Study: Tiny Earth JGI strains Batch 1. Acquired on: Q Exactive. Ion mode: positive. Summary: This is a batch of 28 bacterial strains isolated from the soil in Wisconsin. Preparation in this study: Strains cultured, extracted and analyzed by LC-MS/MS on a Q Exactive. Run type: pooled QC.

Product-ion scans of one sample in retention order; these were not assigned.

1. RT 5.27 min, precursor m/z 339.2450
m/z	Abundance
61.0122	4
70.0667	100
71.0700	4
72.0823	8
84.0461	3
84.0824	6
86.0981	18
104.0546	3
110.0730	3
116.0724	4
120.0826	3
127.0884	9
129.1040	4
143.1198	3
155.0835	11
169.1358	5
215.1417	74
216.1453	8
229.1574	12
244.1321	6
272.1389	8
272.1632	10

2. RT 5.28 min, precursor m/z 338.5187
m/z	Abundance
61.0122	5
70.0668	100
71.0701	5
72.0823	8
84.0461	3
84.0825	6
86.0981	18
104.0546	3
110.0731	4
116.0725	4
120.0826	3
127.0885	8
129.1042	5
143.1199	3
155.0836	11
169.1359	5
215.1419	72
216.1454	8
229.1576	15
244.1322	7
272.1390	12
272.1632	10

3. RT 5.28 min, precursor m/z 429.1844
m/z	Abundance
70.0667	100
71.0700	4
72.0823	6
84.0825	5
86.0981	16
110.0731	3
116.0725	2
120.0826	2
127.0885	11
129.1041	4
136.0776	3
155.0836	9
169.1359	4
215.1419	36
216.1455	4
229.1576	10
244.1322	8
272.1388	9
272.1631	5

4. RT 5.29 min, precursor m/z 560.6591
m/z	Abundance
70.0669	100
72.0825	10
84.0826	9
86.0983	11
104.0548	5
110.0733	6
112.0889	5
120.0829	6
129.1044	9
136.0778	12
147.0787	12
183.1270	5
183.1521	5
203.1058	4
227.1060	5
227.1173	4
229.1581	31
244.1327	43
245.1167	7
245.1351	5
255.1125	8
272.1393	8

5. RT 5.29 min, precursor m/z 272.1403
m/z	Abundance
56.0510	3
61.0122	9
70.0667	100
71.0700	5
72.0823	9
84.0824	6
86.0981	19
104.0546	6
116.0724	10
120.0826	8
127.0884	4
129.1041	6
136.0775	4
143.1198	4
155.0836	8
169.1358	4
181.0995	4
215.1418	88
216.1453	9
229.1575	21
244.1321	6
272.1390	12

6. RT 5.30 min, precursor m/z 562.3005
m/z	Abundance
70.0669	100
71.0702	4
72.0825	10
84.0826	9
86.0983	11
104.0548	6
110.0733	6
112.0889	5
120.0828	6
129.1044	9
136.0778	13
147.0787	12
183.1269	5
183.1521	5
227.1060	5
227.1173	4
229.1581	30
244.1327	42
245.1168	7
245.1351	5
255.1124	8
272.1393	8

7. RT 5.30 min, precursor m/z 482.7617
m/z	Abundance
70.0669	100
71.0702	5
72.0825	13
84.0463	5
84.0826	12
86.0983	17
104.0548	5
110.0733	10
116.0727	5
120.0829	6
129.1044	11
136.0779	11
147.0788	8
183.1522	5
217.1217	4
227.1061	4
229.1581	33
230.1618	4
244.1328	34
245.1169	6
245.1354	4
272.1393	3

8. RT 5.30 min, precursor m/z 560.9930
m/z	Abundance
70.0669	100
71.0702	4
72.0825	9
84.0826	9
86.0983	11
104.0548	6
110.0733	6
112.0890	5
120.0829	6
129.1044	9
136.0779	11
147.0787	14
183.1270	4
183.1521	5
227.1061	5
227.1174	4
229.1582	27
244.1328	43
245.1168	7
245.1355	5
255.1125	7
272.1393	7

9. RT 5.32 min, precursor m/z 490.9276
m/z	Abundance
70.0669	100
71.0702	5
72.0825	14
84.0462	5
84.0826	12
86.0983	16
104.0548	5
110.0733	10
116.0727	5
120.0829	7
129.1044	12
136.0779	12
147.0787	10
183.1521	6
217.1216	4
227.1061	6
229.1581	36
244.1328	46
245.1169	8
245.1352	5
261.1272	4
272.1393	4

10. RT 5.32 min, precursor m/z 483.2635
m/z	Abundance
70.0669	100
71.0702	4
72.0825	13
84.0462	4
84.0826	12
86.0983	18
104.0548	5
110.0733	10
116.0727	5
120.0829	5
129.1044	10
136.0779	11
147.0788	10
183.1522	5
211.1474	3
217.1216	5
227.1060	5
229.1581	34
230.1618	4
244.1328	41
245.1167	7
245.1350	4

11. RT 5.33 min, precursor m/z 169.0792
m/z	Abundance
56.0511	4
61.0123	7
70.0668	100
71.0701	4
72.0824	9
84.0462	5
84.0825	4
86.0982	40
98.9772	61
101.0102	4
104.0547	10
116.0725	28
116.9878	17
119.0209	4
120.0827	9
129.1042	5
130.0671	3
132.9602	3
136.0777	3
143.1200	3
158.9988	3
169.0785	8

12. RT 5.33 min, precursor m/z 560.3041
m/z	Abundance
70.0670	100
71.0703	4
72.0826	10
84.0463	3
84.0827	10
86.0984	10
101.0730	3
104.0549	4
110.0734	4
112.0891	3
116.0728	3
120.0830	6
129.1045	8
130.0522	2
136.0780	10
147.0789	14
183.1523	3
227.1062	4
229.1582	12
244.1329	34
245.1170	4
245.1355	4
